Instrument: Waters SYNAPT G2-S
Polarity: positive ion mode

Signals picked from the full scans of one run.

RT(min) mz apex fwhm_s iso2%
0.38 413.1876 1.4e4 10 -
0.38 378.1996 1.4e4 10 -
0.38 189.0655 1.4e4 14 -
0.38 421.0858 1.3e4 13 -
0.38 232.8778 1.3e4 9 -
0.38 408.7769 1.3e4 10 -
0.38 355.1844 1.2e4 18 -
0.38 357.1990 1.2e4 10 -
0.38 192.0881 1.2e4 13 -
0.38 310.1461 1.2e4 11 -
0.38 398.2247 1.1e4 14 -
0.38 441.2179 1.1e4 13 -
0.38 130.9846 1.1e4 14 -
0.38 318.7843 1.1e4 8 -
0.38 194.0676 1.0e4 13 -
0.38 290.8814 1.0e4 14 -
0.38 454.2486 1.0e4 10 -
0.38 498.1103 9.9e3 8 -
0.38 543.1778 9.6e3 10 -
0.38 287.8817 9.5e3 8 -
0.38 363.7808 9.3e3 9 -
0.38 176.0581 9.3e3 13 -
0.38 100.9547 8.9e3 13 -
0.38 526.1409 8.8e3 7 -
0.38 221.0907 8.6e3 13 -
0.38 201.8600 8.1e3 14 -
0.38 1027.4743 8.0e3 7 -
0.38 195.0753 7.9e3 13 -
0.38 250.8525 7.8e3 10 -
0.38 202.8675 7.7e3 9 -
0.38 307.1276 7.6e3 11 -
0.38 485.1147 7.6e3 5 -
0.38 557.1552 7.5e3 4 -
0.38 667.4421 7.0e3 11 -
0.38 347.1772 7.0e3 14 -
0.38 395.2106 7.0e3 14 -
0.38 403.1675 7.0e3 10 -
0.38 1055.5029 6.9e3 4 -
0.38 515.1485 6.9e3 12 -
0.38 282.8761 6.8e3 7 -
0.38 203.0800 6.8e3 13 -
0.38 237.4826 6.7e3 6 -
0.38 281.9048 6.6e3 12 -
0.38 487.2587 6.5e3 11 -
0.38 386.1254 6.3e3 5 -
0.38 190.0716 6.2e3 10 -
0.38 778.2360 6.2e3 10 -
0.38 147.0771 6.2e3 12 -
0.38 815.2498 6.0e3 6 -
0.38 177.0648 5.9e3 13 -
0.38 285.2351 5.9e3 19 -
0.38 236.8280 5.8e3 13 -
0.38 599.3070 5.7e3 9 -
0.38 527.0734 5.7e3 9 -
0.38 172.8580 5.6e3 6 -
0.38 373.1453 5.5e3 13 -
0.38 383.2003 5.5e3 21 -
0.38 571.2780 5.5e3 5 -
0.38 236.8721 5.4e3 9 -
0.38 269.0860 5.3e3 8 -
0.38 384.2092 5.3e3 9 -
0.38 423.2398 5.2e3 6 -
0.38 371.2168 5.2e3 15 -
0.38 494.5528 5.0e3 13 -
0.38 146.0671 4.7e3 13 -
0.38 613.3948 4.7e3 18 -
0.38 697.3462 4.6e3 5 -
0.38 340.1682 4.6e3 26 -
0.38 933.2450 4.5e3 17 -
0.40 237.1215 6.2e6 13 1
0.40 359.1661 1.3e6 14 3
0.40 208.0832 1.7e5 13 -
0.40 159.0769 1.4e5 13 -
0.40 129.0670 1.1e5 13 -
0.40 165.0660 8.6e4 13 -
0.40 209.0896 7.5e4 13 -
0.40 475.2249 7.3e4 18 14
0.40 128.0592 6.6e4 13 -
0.40 251.1369 5.8e4 14 -
0.40 771.2416 5.0e4 10 32
0.40 357.1507 4.1e4 14 -
0.40 637.2878 4.0e4 30 -
0.40 178.0736 3.9e4 13 -
0.40 717.3238 3.7e4 14 15
0.40 123.0527 3.6e4 14 -
0.40 121.0623 2.9e4 14 -
0.40 207.0755 2.6e4 13 -
0.40 458.2220 2.6e4 22 -
0.40 299.2868 2.5e4 35 -
0.40 179.0805 2.4e4 13 -
0.40 351.1656 2.1e4 20 -
0.40 135.0523 2.0e4 14 -
0.40 430.1908 1.8e4 15 -
0.40 205.0961 1.6e4 13 -
0.40 107.0470 1.6e4 15 -
0.40 91.0524 1.3e4 14 -
0.40 253.0901 1.3e4 13 -
0.40 386.2652 1.2e4 14 -
0.40 115.0518 1.2e4 14 -
0.40 372.2498 1.2e4 13 -
0.40 239.2310 1.1e4 18 -
0.40 206.1030 1.0e4 13 -
0.40 235.1060 9.8e3 13 -
0.40 193.0602 9.8e3 13 -
0.40 715.4606 9.7e3 10 -
0.40 399.2083 9.5e3 10 -
0.40 443.1165 9.3e3 14 -
0.40 139.9849 9.3e3 13 -
0.40 515.1225 8.9e3 10 -
0.40 163.0507 8.7e3 14 -
0.40 288.2823 8.5e3 11 -
0.40 149.0563 8.3e3 15 -
0.40 558.1445 8.2e3 12 -
0.40 779.2413 8.1e3 12 -
0.40 821.2439 8.0e3 9 -
0.40 275.1363 7.9e3 19 -
0.40 291.1880 7.7e3 14 -
0.40 445.2137 7.6e3 14 -
0.40 426.2183 7.6e3 12 -
0.40 292.1949 7.0e3 10 -
0.40 202.0729 7.0e3 14 -
0.40 391.1304 7.0e3 7 -
0.40 387.2652 7.0e3 9 -
0.40 417.0793 6.8e3 6 -
0.40 244.2574 6.8e3 11 -
0.40 152.0586 6.3e3 13 -
0.40 530.1128 6.2e3 6 -
0.40 423.0844 6.2e3 14 -
0.40 695.4728 6.1e3 15 -
0.40 105.0677 6.0e3 17 -
0.40 207.1108 5.8e3 12 -
0.40 358.2340 5.8e3 17 -
0.40 114.9633 5.8e3 16 -
0.40 403.2037 5.6e3 17 -
0.40 375.1614 5.5e3 13 -
0.40 265.8957 5.3e3 7 -
0.40 237.4184 5.2e3 10 -
0.40 127.0512 5.0e3 7 -
0.40 451.1992 5.0e3 24 -
0.40 432.2533 5.0e3 24 -
0.40 249.1211 4.6e3 10 -
0.40 116.0587 4.3e3 7 -
0.40 316.3127 4.3e3 8 -
0.40 327.2809 4.3e3 24 -
0.40 119.0832 4.1e3 15 -
0.41 313.2657 1.4e5 19 3
0.41 315.1849 5.2e4 14 -
0.41 807.2172 3.6e4 13 45
0.41 145.0612 2.2e4 13 -
0.41 339.1659 1.1e4 22 -
0.41 503.2533 1.1e4 33 -
0.41 374.1842 9.5e3 15 -
0.41 365.1788 6.7e3 17 -
0.41 373.2501 6.0e3 14 -
0.41 753.3195 4.9e3 16 -
0.41 110.0577 4.4e3 6 -
0.41 263.1358 4.3e3 13 -
0.41 95.0836 3.8e3 30 -
0.43 271.2564 1.9e4 21 -
0.43 310.2296 7.5e3 15 -
0.43 277.1727 5.4e3 9 -
0.43 365.1760 5.4e3 20 -
0.43 236.1119 4.7e3 6 -
0.43 181.0818 4.5e3 12 -
0.45 739.3050 9.9e4 15 14
0.45 453.1544 9.1e3 18 -
0.45 449.1998 7.9e3 32 -
0.45 377.1542 7.4e3 15 -
0.45 421.1701 6.4e3 19 -
0.47 381.1475 5.1e5 20 -
0.47 353.2571 1.2e5 22 -
0.47 331.2757 1.4e4 20 -
0.47 755.2807 7.2e3 17 -
0.47 331.1585 6.4e3 17 -
0.47 711.5544 4.6e3 12 -
0.47 257.2412 3.8e3 17 -
0.48 397.1209 9.2e4 23 11
0.48 364.2637 5.8e3 13 -
0.48 855.3636 4.1e3 10 -
0.52 378.2793 5.4e3 29 -
0.54 369.2280 9.6e3 29 -
0.54 654.3139 8.6e3 39 -
0.54 367.2721 4.0e3 21 -
0.54 123.1144 2.5e3 6 -
0.55 443.2558 3.5e4 37 -
0.55 300.2891 6.2e3 35 -
0.57 497.2063 1.1e4 29 -
0.59 359.3062 4.0e4 36 -
0.59 411.1314 4.6e3 38 -
0.59 675.2426 3.6e3 28 -
0.59 559.2608 2.6e3 8 -
0.60 381.2875 2.2e5 38 5
0.60 429.2679 4.2e3 28 -
0.60 483.1912 3.6e3 17 -
0.60 800.5874 3.5e3 19 -
0.60 324.2210 3.4e3 49 -
0.60 719.4008 2.7e3 37 -
0.60 1020.7477 2.6e3 5 -
0.62 397.2603 2.6e4 43 14
0.62 659.2691 1.3e4 38 -
0.62 360.1981 3.4e3 19 -
0.62 428.2768 2.7e3 22 -
0.62 627.4608 2.6e3 9 -
0.62 245.1306 2.5e3 9 -
0.64 285.2722 7.1e3 38 -
0.64 739.5854 5.3e3 20 -
0.64 385.2169 2.6e3 6 -
0.67 799.5837 5.2e3 31 -
0.67 355.1468 3.7e3 6 -
0.67 663.4364 2.6e3 14 -
0.69 697.4203 2.9e3 64 -
0.69 531.3913 2.6e3 6 -
0.71 443.2111 3.4e3 73 -
0.71 654.5837 2.6e3 17 -
0.71 400.2439 2.6e3 6 -
0.71 487.2596 2.5e3 36 -
0.71 565.3712 2.4e3 9 -
0.72 539.3358 3.1e3 30 -
0.72 269.1292 2.1e3 10 -
0.74 611.4066 2.8e3 7 -
0.74 582.2411 2.3e3 9 -
0.74 384.2095 2.1e3 8 -
0.76 132.9785 3.6e3 26 -
0.76 846.6259 2.6e3 5 -
0.76 1020.7482 2.5e3 9 -
0.76 494.5529 2.4e3 11 -
0.76 367.2499 2.3e3 18 -
0.76 368.1934 2.3e3 10 -
0.78 725.5025 3.4e3 9 -
0.78 192.9974 2.2e3 12 -
0.78 859.5804 2.1e3 6 -
0.79 429.2288 5.3e3 37 -
0.79 379.2723 2.6e3 69 -
0.83 443.2926 4.7e3 25 -
0.85 359.2331 3.1e3 44 -
0.85 340.1675 3.0e3 9 -
0.86 339.3362 2.6e3 19 -
0.88 539.3803 3.2e3 34 -
0.88 627.4598 2.7e3 15 -
0.90 459.2623 3.7e3 34 -
0.90 452.2707 2.0e3 6 -
0.91 369.1769 3.5e3 41 -
0.91 569.4188 2.5e3 9 -
0.91 404.1086 2.1e3 16 -
0.93 519.3908 2.6e3 21 -
0.93 509.4427 2.5e3 13 -
0.93 540.4005 2.4e3 16 -
0.93 344.2901 2.4e3 34 -
0.95 327.2146 5.8e3 34 -
0.95 663.4370 2.7e3 48 -
0.95 422.1336 2.6e3 16 -
0.95 395.1842 2.2e3 18 -
0.95 285.2354 2.2e3 15 -
0.95 639.5567 1.9e3 9 -
0.98 365.1942 5.4e3 22 -
0.98 311.2490 2.2e3 23 -
0.98 258.2372 1.9e3 5 -
1.00 531.3902 3.1e3 13 -
1.00 431.2188 2.7e3 8 -
1.00 685.4453 2.5e3 10 -
1.00 325.2642 2.4e3 36 -
1.00 521.4412 2.1e3 12 -
1.00 284.2594 2.0e3 8 -
1.02 535.3242 3.3e3 19 -
1.02 325.1735 2.9e3 20 -
1.02 173.0750 2.5e3 10 -
1.02 367.2030 2.3e3 14 -
1.02 343.2137 2.0e3 9 -
1.03 285.2837 3.3e3 42 -
1.03 439.3429 2.8e3 33 -
1.03 599.3070 2.1e3 11 -
1.03 492.8488 1.9e3 14 -
1.03 621.4055 1.9e3 12 -
1.05 383.2311 2.7e3 20 -
1.05 397.1930 2.6e3 10 -
1.05 363.3021 2.0e3 9 -
1.07 543.3504 3.0e3 67 -
1.07 598.4393 2.9e3 51 -
1.07 395.2424 2.0e3 8 -
1.09 539.8978 2.4e3 33 -
1.09 328.0730 2.4e3 26 -
1.09 673.3574 2.2e3 21 -
1.09 482.3919 2.2e3 10 -
1.09 456.3050 2.1e3 11 -
1.09 664.5699 2.1e3 8 -
1.10 696.6273 1.9e3 11 -
1.14 327.2104 3.6e3 21 -
1.14 340.1634 3.3e3 15 -
1.14 544.4427 2.6e3 53 -
1.14 255.0977 2.0e3 21 -
1.16 553.3722 3.5e3 30 -
1.16 369.3262 3.5e3 22 -
1.16 142.9586 2.7e3 47 -
1.16 480.4135 2.3e3 18 -
1.16 521.2280 2.2e3 21 -
1.17 253.1357 2.1e3 11 -
1.17 423.1885 2.0e3 15 -
1.19 342.1648 2.8e3 40 -
1.19 258.2369 2.3e3 28 -
1.19 1078.7906 2.1e3 16 -
1.19 428.2738 2.0e3 6 -
1.21 669.6030 2.3e3 9 -
1.21 269.1299 2.2e3 23 -
1.21 1020.7480 2.2e3 23 -
1.21 554.3034 2.2e3 13 -
1.22 471.2747 2.6e3 37 -
1.24 383.3034 3.8e3 53 -
1.24 569.4183 2.4e3 14 -
1.24 351.2424 2.2e3 7 -
1.24 752.0535 2.1e3 14 -
1.26 539.3346 3.4e3 15 -
1.26 285.2358 2.0e3 23 -
1.29 667.9727 2.3e3 32 -
1.29 381.2641 2.1e3 10 -
1.31 431.2199 3.1e3 17 -
1.31 393.2882 2.9e3 39 -
1.31 627.4606 2.8e3 8 -
1.31 303.2222 2.4e3 36 -
1.31 134.9925 2.3e3 34 -
1.31 457.3381 2.1e3 16 -
1.31 721.4575 2.1e3 16 -
1.33 299.1829 2.5e3 16 -
1.33 654.5848 2.3e3 13 -
1.33 253.1357 2.0e3 9 -
1.33 449.1455 2.0e3 9 -
1.33 162.0960 1.9e3 12 -
1.34 309.1661 2.4e3 31 -
1.34 685.4450 2.3e3 6 -
1.34 451.8884 2.1e3 13 -
1.36 637.3901 2.7e3 14 -
1.36 385.3355 2.3e3 57 -
1.36 139.9604 2.1e3 13 -
1.36 370.4224 1.9e3 13 -
1.38 365.1819 2.5e3 10 -
1.38 540.3995 2.0e3 16 -
1.38 428.2723 2.0e3 10 -
1.38 521.2292 1.9e3 15 -
1.40 510.3121 2.2e3 11 -
1.41 583.3810 2.5e3 22 -
1.41 385.1942 2.2e3 16 -
1.41 339.2118 1.8e3 10 -
1.45 367.2031 2.1e3 19 -
1.45 656.5150 1.9e3 7 -
1.47 307.1858 2.4e3 60 -
1.47 255.2257 2.2e3 30 -
1.47 401.2083 1.9e3 9 -
1.47 700.5381 1.9e3 9 -
1.48 459.2913 2.3e3 13 -
1.48 747.4674 2.2e3 14 -
1.48 482.3918 2.1e3 24 -
1.50 569.4196 2.3e3 13 -
1.50 313.1366 2.1e3 21 -
1.50 752.0538 2.0e3 10 -
1.52 365.1963 3.5e3 36 -
1.52 648.1734 2.4e3 25 -
1.53 593.4081 3.3e3 29 -
1.53 473.3333 3.0e3 57 -
1.53 451.8877 2.1e3 9 -
1.53 324.2209 2.1e3 8 -
1.55 395.1853 2.4e3 29 -
1.55 457.3384 2.1e3 11 -
1.55 149.9575 2.0e3 19 -
1.55 363.7808 1.8e3 7 -
1.57 343.2128 2.8e3 26 -
1.57 661.4641 1.7e3 10 -
1.60 351.2424 2.1e3 13 -
1.60 255.0979 2.0e3 9 -
1.60 353.2937 2.0e3 27 -
1.62 400.3317 2.0e3 30 -
1.62 245.1321 2.0e3 16 -
1.64 719.4013 2.4e3 8 -
1.64 531.3914 2.2e3 33 -
1.64 721.4561 2.2e3 12 -
1.64 654.5837 2.0e3 11 -
1.64 608.3766 2.0e3 7 -
1.67 357.1618 2.2e3 13 -
1.69 1078.7879 2.0e3 11 -
1.69 685.4450 2.0e3 16 -
1.69 685.4993 1.8e3 11 -
1.71 187.1233 1.8e3 10 -
1.76 359.2339 2.2e3 12 -
1.76 665.4949 2.1e3 14 -
1.78 673.3575 3.1e3 28 -
1.78 342.1637 2.6e3 17 -
1.78 452.2706 2.5e3 15 -
1.78 343.2131 2.2e3 10 -
1.78 409.1230 2.2e3 18 -
1.79 540.3994 2.1e3 14 -
1.79 74.9513 1.8e3 9 -
1.81 339.2118 2.4e3 6 -
1.83 1078.7881 2.0e3 7 -
1.83 669.9458 2.0e3 7 -
1.84 593.4131 2.3e3 9 -
1.84 609.9314 2.1e3 13 -
1.86 397.1927 3.0e3 7 -
1.86 277.8740 1.8e3 11 -
1.88 783.5500 2.0e3 8 -
